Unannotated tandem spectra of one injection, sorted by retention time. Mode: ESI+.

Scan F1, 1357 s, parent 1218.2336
[491.2433 7%, 535.8364 6%, 602.2724 3%, 617.8382 2%, 762.8344 4%, 782.5287 3%, 789.3484 15%, 795.6840 5%, 796.8575 13%, 799.6176 4%, 814.7031 7%, 818.9147 100%, 825.7615 7%, 832.0216 2%, 879.0920 5%, 910.4290 25%, 961.6172 4%, 982.1060 3%, 1041.1857 9%, 1055.6251 4%, 1113.9890 4%, 1128.2059 21%, 1128.9938 5%, 1130.3018 8%, 1164.9128 6%, 1175.5013 3%, 1178.8772 5%, 1202.1871 6%]

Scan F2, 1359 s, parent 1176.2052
[743.0546 2%, 744.0755 2%, 818.1073 2%, 878.0571 3%, 951.1629 2%, 952.1312 7%, 965.1075 3%, 966.0885 11%, 1039.1517 7%, 1040.1364 40%, 1053.2657 3%, 1054.2819 17%, 1070.0618 12%, 1128.0602 36%, 1142.1449 100%, 1143.2179 5%, 1144.2378 13%, 1160.0455 11%]

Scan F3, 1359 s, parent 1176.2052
[877.1254 5%, 951.0891 10%, 965.0482 16%, 1039.0476 41%, 1053.0939 19%, 1069.1063 9%, 1127.0919 48%, 1141.1212 100%, 1143.0404 9%, 1159.3549 6%]

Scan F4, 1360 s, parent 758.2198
[147.0655 23%, 149.0448 41%, 167.0553 3%, 207.0323 12%, 221.0843 44%, 223.0635 3%, 225.0430 19%, 239.0950 8%, 266.9989 7%, 281.0510 100%, 285.0096 8%, 295.1033 2%, 299.0616 42%, 326.9659 13%, 341.0176 72%, 344.9763 8%, 355.0700 38%, 359.0285 29%, 400.9848 5%, 415.0367 46%, 429.0884 14%, 460.9516 2%, 475.0029 6%, 503.1086 4%]

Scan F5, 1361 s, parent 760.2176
[147.0656 34%, 149.0448 53%, 150.0437 7%, 151.0415 6%, 207.0320 14%, 221.0843 48%, 222.0848 14%, 223.0805 8%, 225.0428 20%, 226.0434 6%, 239.0948 9%, 266.9992 7%, 281.0511 100%, 282.0515 42%, 283.0483 33%, 285.0096 8%, 299.0619 40%, 300.0622 18%, 301.0585 14%, 326.9655 11%, 327.9657 6%, 341.0175 61%, 342.0180 38%, 343.0154 31%, 344.9764 7%, 355.0700 30%, 356.0706 18%, 357.0677 16%, 359.0287 22%, 360.0294 13%, 361.0266 12%, 415.0363 29%, 416.0371 26%, 417.0347 25%, 429.0878 7%, 431.0870 7%]

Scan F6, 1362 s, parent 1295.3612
[265.9817 3%, 267.0831 2%, 281.1443 10%, 282.9382 3%, 299.1754 2%, 324.9445 9%, 326.0991 3%, 326.9130 3%, 341.0075 9%, 343.0140 3%, 355.0628 22%, 356.0780 10%, 357.1117 6%, 371.1676 5%, 373.2107 3%, 400.8179 2%, 429.0434 19%, 430.0717 8%, 431.0328 12%, 445.0286 4%, 446.1663 5%, 447.1899 8%, 503.1104 19%, 504.1918 3%, 504.9703 3%, 577.1274 6%, 578.1437 4%, 726.9924 2%, 1022.3782 5%, 1245.0021 4%, 1258.9315 6%, 1259.8085 9%, 1260.4323 4%, 1261.1964 100%]

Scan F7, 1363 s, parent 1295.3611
[266.9632 5%, 281.0411 7%, 340.9377 17%, 355.0073 19%, 356.1498 30%, 359.0057 3%, 371.1240 2%, 372.3146 5%, 414.9919 2%, 416.1056 3%, 429.0493 31%, 430.1259 26%, 445.2274 8%, 446.1183 4%, 503.1375 32%, 504.2443 12%, 517.9203 2%, 799.9633 2%, 1021.4269 6%, 1243.7952 2%, 1257.7211 4%, 1259.1815 33%, 1260.2401 100%]

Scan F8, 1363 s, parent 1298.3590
[267.0224 6%, 300.0759 13%, 325.0683 5%, 341.0561 15%, 343.0434 20%, 345.9209 11%, 355.0789 38%, 356.1227 16%, 357.4228 18%, 360.1678 5%, 371.1458 13%, 429.0181 41%, 430.0359 9%, 431.2018 36%, 432.2098 43%, 447.0125 12%, 503.1012 26%, 504.1692 16%, 505.1271 13%, 506.0872 13%, 507.2574 14%, 521.0939 6%, 523.1403 8%, 579.2151 10%, 821.9269 15%, 993.2070 9%, 1041.2068 7%, 1079.6460 9%, 1092.2765 6%, 1237.0226 16%, 1245.5419 8%, 1247.4701 11%, 1261.6450 15%, 1262.7369 31%, 1263.4762 100%, 1279.2244 7%]

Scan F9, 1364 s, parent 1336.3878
[702.4883 14%, 714.3892 16%, 908.5498 9%, 950.8926 5%, 952.0818 5%, 1025.2552 22%, 1041.0945 10%, 1160.1884 17%, 1161.0634 19%, 1175.2274 18%, 1247.2810 5%, 1248.9351 100%, 1278.2020 11%, 1336.4065 26%]

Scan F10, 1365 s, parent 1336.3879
[461.8185 10%, 743.9432 11%, 966.4543 11%, 1040.0693 16%, 1099.2496 11%, 1111.3877 18%, 1114.0869 8%, 1153.0616 11%, 1159.9441 13%, 1174.0330 66%, 1218.8793 20%, 1238.5242 13%, 1244.9495 19%, 1248.0742 100%, 1256.1746 7%, 1275.6072 16%, 1291.3536 6%, 1292.0115 8%, 1303.9303 8%]

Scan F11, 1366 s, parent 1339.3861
[790.0416 8%, 796.8062 4%, 848.7832 7%, 862.9282 8%, 953.1223 9%, 987.1002 7%, 1014.6371 19%, 1028.7734 10%, 1043.2839 20%, 1093.2842 13%, 1162.1166 8%, 1163.0277 100%, 1177.1262 26%, 1189.8807 9%, 1192.5183 8%, 1249.2288 10%, 1250.5267 21%, 1251.2101 71%, 1279.1748 14%, 1301.6581 40%, 1306.9272 20%, 1323.2300 36%]

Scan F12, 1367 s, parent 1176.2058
[737.7853 2%, 743.1575 2%, 803.1273 2%, 820.0909 2%, 832.3703 3%, 893.6317 2%, 906.1865 4%, 952.0945 4%, 965.1546 6%, 966.1100 9%, 967.0716 2%, 1039.2065 7%, 1040.1591 27%, 1053.1570 6%, 1054.2010 19%, 1069.3264 4%, 1070.2604 19%, 1089.1484 3%, 1127.4032 15%, 1128.1648 52%, 1141.0394 8%, 1142.1219 33%, 1142.7252 5%, 1144.0825 20%, 1160.0817 100%, 1160.7792 2%]

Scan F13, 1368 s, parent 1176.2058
[400.0058 2%, 534.8633 2%, 729.0875 2%, 743.0345 3%, 817.1168 3%, 951.0280 8%, 965.0909 19%, 979.1376 3%, 1039.0282 48%, 1052.3807 7%, 1053.1503 16%, 1068.3035 2%, 1069.2839 27%, 1088.1825 5%, 1127.0748 67%, 1140.4863 8%, 1141.2926 39%, 1143.1547 33%, 1159.1029 100%, 1160.3389 5%]

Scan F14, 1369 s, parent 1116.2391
[262.2515 20%, 266.9297 5%, 355.0908 5%, 461.1942 8%, 609.0314 6%, 612.7187 20%, 614.6414 6%, 630.6671 48%, 631.4410 14%, 671.8766 7%, 758.1346 12%, 792.9750 5%, 796.6885 7%, 892.0566 10%, 905.2510 6%, 906.2801 26%, 953.0126 7%, 954.8280 11%, 979.1484 6%, 980.2394 31%, 993.4021 27%, 994.1541 100%, 1010.0323 11%, 1013.8753 7%, 1029.1152 8%, 1067.1178 13%, 1068.3082 68%, 1075.1436 15%, 1075.9659 16%, 1076.9927 8%, 1081.3706 6%, 1082.2389 38%, 1084.1062 25%, 1098.7820 10%, 1099.9286 45%, 1100.7559 9%]

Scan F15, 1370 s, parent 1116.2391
[355.0618 8%, 400.9274 4%, 429.0486 7%, 608.9449 3%, 614.9439 4%, 630.5687 9%, 653.2509 4%, 668.9841 4%, 742.8870 3%, 744.1138 3%, 756.8132 6%, 759.0876 5%, 760.1609 3%, 802.5590 6%, 804.9914 3%, 817.0192 15%, 821.7062 3%, 847.8312 6%, 853.6516 4%, 891.0080 25%, 892.3209 4%, 894.0964 5%, 905.0704 39%, 954.0573 6%, 979.1002 68%, 993.0269 100%, 1008.9807 11%, 1027.0172 12%, 1027.9318 18%, 1067.0643 95%, 1074.8853 9%, 1076.9084 6%, 1081.1283 42%, 1083.0925 47%, 1098.4696 14%, 1099.2024 50%]

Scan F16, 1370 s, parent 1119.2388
[262.2578 12%, 417.0129 5%, 428.1113 5%, 460.8415 9%, 613.6054 5%, 614.8479 9%, 631.6918 5%, 632.6327 8%, 683.0367 4%, 759.9513 5%, 772.1633 5%, 818.9655 10%, 846.3821 6%, 892.1144 5%, 894.1965 7%, 895.2347 6%, 905.9976 6%, 907.3451 20%, 908.2020 27%, 982.0766 17%, 995.1055 17%, 996.2003 60%, 997.6345 6%, 1012.2349 5%, 1015.5944 4%, 1034.9125 7%, 1069.3359 7%, 1070.1465 100%, 1074.9845 16%, 1076.6490 19%, 1083.7037 11%, 1084.3638 9%, 1086.1971 53%, 1087.0750 5%, 1101.5422 12%, 1102.2358 51%]

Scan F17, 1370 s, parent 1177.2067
[324.8466 9%, 729.1191 5%, 815.8632 7%, 821.8672 5%, 837.8522 8%, 851.4635 6%, 872.8865 15%, 876.9219 3%, 879.1354 3%, 879.8753 5%, 899.6299 5%, 954.0384 17%, 968.0097 23%, 982.0718 9%, 995.8832 7%, 1012.7836 7%, 1016.8785 9%, 1040.7175 9%, 1042.0190 45%, 1055.4377 17%, 1056.1428 56%, 1070.7184 4%, 1072.0919 35%, 1083.8851 3%, 1105.7937 3%, 1111.9238 11%, 1121.1793 7%, 1129.6559 49%, 1130.2750 37%, 1141.4572 8%, 1142.7686 7%, 1144.0890 71%, 1146.1169 80%, 1161.7142 56%, 1162.3243 100%, 1163.3916 5%]

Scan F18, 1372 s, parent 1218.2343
[513.2754 17%, 573.3125 11%, 807.0879 59%, 809.6987 22%, 848.7386 30%, 898.9492 100%, 911.7858 56%, 933.9569 15%, 967.1721 28%, 981.3637 92%, 983.4338 31%, 1043.0588 39%, 1054.2301 36%, 1130.0453 28%, 1131.2979 24%, 1161.0616 12%, 1177.1292 66%, 1177.9829 26%, 1190.9598 57%]

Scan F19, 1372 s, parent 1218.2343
[460.9162 19%, 465.3261 9%, 581.1257 12%, 583.4512 7%, 639.2250 8%, 655.0980 11%, 698.3450 21%, 774.5786 13%, 898.7905 53%, 931.1304 9%, 934.5363 20%, 953.1307 36%, 968.1134 10%, 1003.6282 24%, 1041.9962 67%, 1051.7008 28%, 1056.0167 72%, 1112.8904 47%, 1129.9487 100%, 1130.5667 11%, 1142.1449 10%, 1145.9620 13%, 1158.2981 51%, 1159.8777 18%, 1182.9331 11%, 1199.0048 43%]

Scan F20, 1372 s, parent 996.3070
[147.0652 3%, 149.0446 5%, 207.0318 3%, 223.0637 3%, 225.0432 4%, 266.9987 14%, 281.0509 17%, 285.0095 13%, 299.0616 6%, 341.0175 22%, 355.0699 34%, 359.0281 10%, 429.0882 3%, 994.7153 100%]

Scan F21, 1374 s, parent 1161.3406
[267.0315 11%, 281.1384 3%, 283.1186 6%, 284.8083 9%, 295.0227 5%, 324.9132 3%, 325.9344 6%, 341.0082 11%, 342.1671 6%, 343.0332 6%, 354.9956 38%, 356.0405 13%, 357.0557 14%, 360.1514 9%, 361.1834 5%, 371.1550 8%, 429.1035 37%, 430.0221 4%, 431.0552 7%, 445.2059 3%, 446.1874 3%, 503.2107 6%, 503.9761 9%, 505.1426 8%, 682.1948 6%, 875.2884 4%, 891.1196 3%, 1073.8992 6%, 1074.8131 4%, 1111.3390 23%, 1112.5125 48%, 1113.2297 100%, 1126.2653 5%, 1127.1293 17%, 1147.5612 3%, 1149.8103 8%]

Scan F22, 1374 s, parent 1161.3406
[267.0796 10%, 268.9297 6%, 281.1060 11%, 326.9170 5%, 341.0041 23%, 355.1052 45%, 356.2323 10%, 371.1533 12%, 416.0479 9%, 429.2009 24%, 430.1707 19%, 445.7325 12%, 503.1567 28%, 504.1603 17%, 560.8250 5%, 685.3175 7%, 744.0589 4%, 840.6221 5%, 877.0617 9%, 883.0555 14%, 887.7510 6%, 938.1577 6%, 997.0754 7%, 997.8109 8%, 1071.3168 5%, 1073.1263 7%, 1077.1278 7%, 1078.7600 5%, 1096.1248 11%, 1101.8099 10%, 1110.5359 10%, 1111.5356 74%, 1112.4656 100%, 1116.8042 7%, 1126.3118 38%, 1144.9250 8%]

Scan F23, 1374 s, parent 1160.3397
[251.0219 5%, 267.1476 6%, 281.1030 3%, 284.8617 3%, 325.0970 4%, 341.0333 9%, 355.0947 55%, 359.1366 2%, 429.0371 60%, 430.0109 3%, 445.1776 9%, 503.0658 22%, 576.1710 3%, 577.2307 6%, 609.3470 2%, 741.0672 5%, 804.4999 5%, 815.1509 3%, 898.4628 3%, 996.9094 6%, 1072.0695 4%, 1094.4548 2%, 1095.0576 3%, 1111.2318 100%, 1113.5751 3%, 1116.9757 2%, 1119.1282 4%, 1124.3696 5%, 1125.1494 28%, 1128.3309 4%]

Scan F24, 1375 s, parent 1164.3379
[282.1739 5%, 283.0094 3%, 341.0260 7%, 355.2191 5%, 356.3058 3%, 357.0384 9%, 358.3350 4%, 359.0191 11%, 360.0045 8%, 373.1628 4%, 374.1906 4%, 414.8426 4%, 429.1276 7%, 430.1108 9%, 431.0986 20%, 432.1295 11%, 433.0918 7%, 503.5479 4%, 504.2632 5%, 505.0951 16%, 507.0328 3%, 579.1140 5%, 653.3428 9%, 824.2508 3%, 877.3463 3%, 928.1035 7%, 981.6245 7%, 988.6387 7%, 1000.9886 3%, 1063.3839 5%, 1099.1133 5%, 1115.1115 100%, 1115.7264 8%, 1128.5471 20%, 1129.3278 27%, 1148.8052 5%]

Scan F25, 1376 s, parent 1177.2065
[354.9261 8%, 471.6744 10%, 967.2456 12%, 1041.1913 100%, 1055.2122 83%, 1069.4580 22%, 1071.0670 49%, 1087.8174 9%, 1090.2902 24%, 1104.6830 16%, 1128.6271 45%, 1143.4194 13%, 1144.9907 57%, 1160.0642 26%, 1161.3352 80%]

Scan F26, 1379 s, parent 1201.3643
[571.5577 10%, 739.5554 2%, 755.0380 9%, 757.0695 3%, 776.5425 2%, 808.3010 24%, 816.7927 19%, 833.6074 18%, 936.9857 6%, 950.9540 11%, 982.8928 9%, 1024.6738 6%, 1039.1898 24%, 1112.1179 19%, 1113.1244 100%, 1140.7623 15%, 1144.6045 3%, 1147.9662 4%, 1150.0552 11%, 1153.1239 4%, 1166.1433 15%, 1183.1323 4%, 1183.9330 7%]

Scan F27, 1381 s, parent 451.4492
[359.3778 4%, 361.3641 3%, 377.4149 14%, 379.3742 4%, 397.4134 100%]

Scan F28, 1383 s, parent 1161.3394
[265.0851 22%, 281.1523 7%, 283.2344 6%, 340.9357 7%, 354.9787 20%, 371.1092 22%, 429.0506 11%, 553.6599 8%, 671.1440 35%, 746.0331 20%, 792.7070 8%, 804.1099 10%, 866.1660 8%, 905.6127 9%, 938.8127 11%, 939.8693 7%, 1043.6150 11%, 1073.9221 29%, 1110.9652 5%, 1112.2083 100%, 1113.0714 38%, 1135.1313 8%, 1144.4543 14%]

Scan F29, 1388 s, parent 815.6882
[184.0277 100%, 185.0706 24%, 186.0624 7%, 513.8289 2%, 604.6603 4%, 605.5317 2%, 796.6962 10%, 797.7757 26%, 806.5469 5%]

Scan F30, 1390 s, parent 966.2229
[147.0655 41%, 149.0447 67%, 167.0553 5%, 207.0323 14%, 209.0111 2%, 221.0842 75%, 225.0428 19%, 239.0949 13%, 266.9988 6%, 281.0509 28%, 285.0100 5%, 299.0616 11%, 326.9656 7%, 341.0178 12%, 344.9762 3%, 355.0703 7%, 359.0280 5%, 400.9843 22%, 415.0367 6%, 418.9953 4%, 460.9511 35%, 475.0035 10%, 534.9694 50%, 549.0233 2%, 594.9362 63%, 608.9893 8%, 668.9555 100%, 683.0071 4%]

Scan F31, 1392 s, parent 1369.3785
[281.0651 6%, 301.1498 2%, 325.0184 6%, 326.9565 4%, 341.0936 10%, 342.0416 3%, 355.1355 19%, 356.0784 4%, 357.2026 5%, 371.0780 5%, 373.1295 3%, 391.3888 3%, 429.1384 47%, 430.0561 15%, 431.2393 5%, 445.0996 4%, 446.1346 5%, 447.0201 6%, 503.1901 13%, 504.0766 7%, 505.1853 4%, 518.5498 4%, 521.1212 3%, 577.3203 2%, 799.5404 3%, 874.2889 5%, 961.5604 2%, 999.8340 4%, 1250.2196 3%, 1310.2152 2%, 1311.7480 7%, 1318.2931 3%, 1319.3307 5%, 1333.2794 6%, 1334.3679 52%, 1335.3008 100%]

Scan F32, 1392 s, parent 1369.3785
[281.1538 5%, 282.0820 4%, 297.0055 3%, 299.9832 2%, 327.0610 4%, 341.0255 15%, 342.0661 11%, 355.0766 46%, 356.0647 19%, 356.7357 4%, 359.0788 3%, 360.0383 7%, 371.1393 4%, 416.0041 2%, 429.0336 59%, 430.1594 12%, 445.1747 14%, 446.1315 4%, 503.1050 15%, 504.1276 10%, 519.3282 3%, 578.0524 6%, 650.6298 2%, 652.2253 2%, 725.2714 4%, 816.2817 3%, 964.1158 5%, 1092.8734 5%, 1111.6656 8%, 1112.3632 6%, 1279.9309 5%, 1316.5880 7%, 1317.5132 8%, 1332.3832 22%, 1333.6958 63%, 1334.3693 100%]

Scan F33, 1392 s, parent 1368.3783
[280.9373 12%, 325.0612 7%, 327.0164 8%, 340.9181 32%, 345.0148 2%, 354.9876 91%, 359.0443 10%, 369.2300 3%, 371.1763 12%, 415.1021 3%, 429.1160 89%, 445.1633 9%, 503.0758 69%, 519.1250 3%, 577.0997 15%, 651.0647 7%, 724.4992 2%, 725.1714 2%, 873.1652 3%, 938.5226 2%, 1086.9722 4%, 1095.2568 9%, 1111.2542 2%, 1190.2981 4%, 1307.8779 4%, 1316.9321 12%, 1331.3596 15%, 1332.6165 79%, 1333.2653 100%]

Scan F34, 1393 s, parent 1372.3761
[281.0076 6%, 282.9489 16%, 325.0298 11%, 341.1288 10%, 341.9829 13%, 342.7082 4%, 355.0359 34%, 356.0419 23%, 357.1430 25%, 358.7819 5%, 359.7805 13%, 373.0246 4%, 376.0147 4%, 416.1012 4%, 429.1964 36%, 430.0712 10%, 431.0385 23%, 432.1228 4%, 432.9532 4%, 503.1754 17%, 505.2605 5%, 520.2401 6%, 565.3485 3%, 652.2751 6%, 726.0498 4%, 876.6166 4%, 1098.3948 3%, 1115.2026 4%, 1175.0129 8%, 1321.1349 4%, 1334.8921 13%, 1335.7358 10%, 1336.7235 84%, 1337.3885 100%, 1338.9830 10%, 1364.5619 6%]

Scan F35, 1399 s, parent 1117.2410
[511.3434 11%, 516.2081 11%, 631.7864 10%, 632.6846 25%, 689.4998 10%, 699.2578 25%, 754.5145 12%, 773.3032 18%, 808.0252 18%, 819.1085 10%, 843.6991 15%, 861.7045 12%, 954.1113 11%, 955.9498 14%, 969.6119 22%, 979.6776 18%, 981.0132 72%, 995.3001 22%, 1010.0452 12%, 1029.0111 26%, 1033.8783 16%, 1035.9331 14%, 1050.7008 13%, 1068.0901 14%, 1069.2155 100%, 1074.9988 61%, 1076.0897 46%, 1076.9088 44%, 1080.1226 18%, 1083.1697 41%, 1085.2094 62%, 1089.8345 23%, 1094.7184 10%, 1101.2598 30%, 1102.4165 18%, 1112.2280 19%]

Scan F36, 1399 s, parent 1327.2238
[1012.8105 3%, 1100.2725 5%, 1101.0288 20%, 1113.1973 3%, 1114.2419 6%, 1115.0825 29%, 1187.1702 9%, 1188.0454 18%, 1189.1697 81%, 1190.1481 4%, 1191.1368 3%, 1202.2563 6%, 1203.2129 29%, 1204.1899 24%, 1205.1246 100%, 1219.8748 12%, 1221.0580 86%, 1221.7051 3%, 1239.9788 6%, 1268.0193 2%, 1276.5435 11%, 1277.1855 42%, 1278.2529 4%, 1282.0920 3%, 1291.2363 6%, 1292.5112 8%, 1293.1948 61%, 1294.5370 2%]

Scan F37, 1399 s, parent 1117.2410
[402.0070 10%, 485.0291 12%, 498.2957 11%, 630.7388 11%, 770.9190 15%, 787.8047 21%, 803.9808 12%, 805.9653 13%, 849.6097 17%, 867.0943 20%, 888.8308 9%, 895.1298 10%, 906.1008 33%, 934.1164 13%, 941.2570 50%, 952.8772 11%, 954.8949 32%, 979.0572 20%, 980.0887 98%, 983.9160 13%, 1010.1602 11%, 1029.0916 86%, 1054.8688 14%, 1057.2059 22%, 1058.4652 11%, 1067.9913 81%, 1069.6096 9%, 1074.7852 66%, 1075.8984 100%, 1076.7980 25%, 1081.9965 51%, 1082.8870 34%, 1084.0626 31%, 1088.9023 25%, 1090.7008 12%, 1098.9427 12%]

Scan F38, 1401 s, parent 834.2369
[147.0655 27%, 149.0447 44%, 207.0322 14%, 221.0842 75%, 222.0849 18%, 223.0805 17%, 225.0429 19%, 239.0948 13%, 266.9988 19%, 268.9962 7%, 281.0510 73%, 282.0514 24%, 283.0482 28%, 285.0093 20%, 286.0096 7%, 287.0065 8%, 299.0616 30%, 300.0619 11%, 301.0589 12%, 326.9655 7%, 341.0172 31%, 342.0180 16%, 343.0153 22%, 344.9760 7%, 355.0699 100%, 356.0702 53%, 357.0675 70%, 359.0281 13%, 360.0289 6%, 361.0263 9%, 400.9842 11%, 401.9847 6%, 402.9825 12%, 415.0365 19%, 416.0370 13%, 417.0347 21%]

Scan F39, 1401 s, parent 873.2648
[258.9146 3%, 309.3474 7%, 483.3281 3%, 491.6626 6%, 507.5352 3%, 615.3923 3%, 632.4976 3%, 633.4097 6%, 637.8792 6%, 655.4983 3%, 664.7009 4%, 666.4630 4%, 689.6862 7%, 690.5869 9%, 707.7117 4%, 722.8482 3%, 743.6469 5%, 748.7587 9%, 753.7280 3%, 757.8842 8%, 776.6412 13%, 799.6166 5%, 812.6385 27%, 813.6075 100%, 814.6985 38%, 815.7399 10%, 826.6129 24%, 831.5662 5%, 835.8328 3%, 836.7123 3%, 838.5841 11%, 843.7875 9%, 854.7272 10%, 855.8368 36%, 858.7167 7%, 871.6457 16%]

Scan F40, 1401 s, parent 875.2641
[90.9834 3%, 91.9838 4%, 107.9602 4%, 117.9955 4%, 131.9639 4%, 172.8730 4%, 184.0732 100%, 213.8374 5%, 231.2004 4%, 245.8866 5%, 311.1955 5%, 344.9092 4%, 388.1588 4%, 506.3716 4%, 639.3580 4%, 656.7880 6%]

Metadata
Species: Homo sapiens
Sample: extract: modified Folch chloroform/methanol; method: LC-MS positive mode, Orbitrap Velos, CSH column; material: plasma
Data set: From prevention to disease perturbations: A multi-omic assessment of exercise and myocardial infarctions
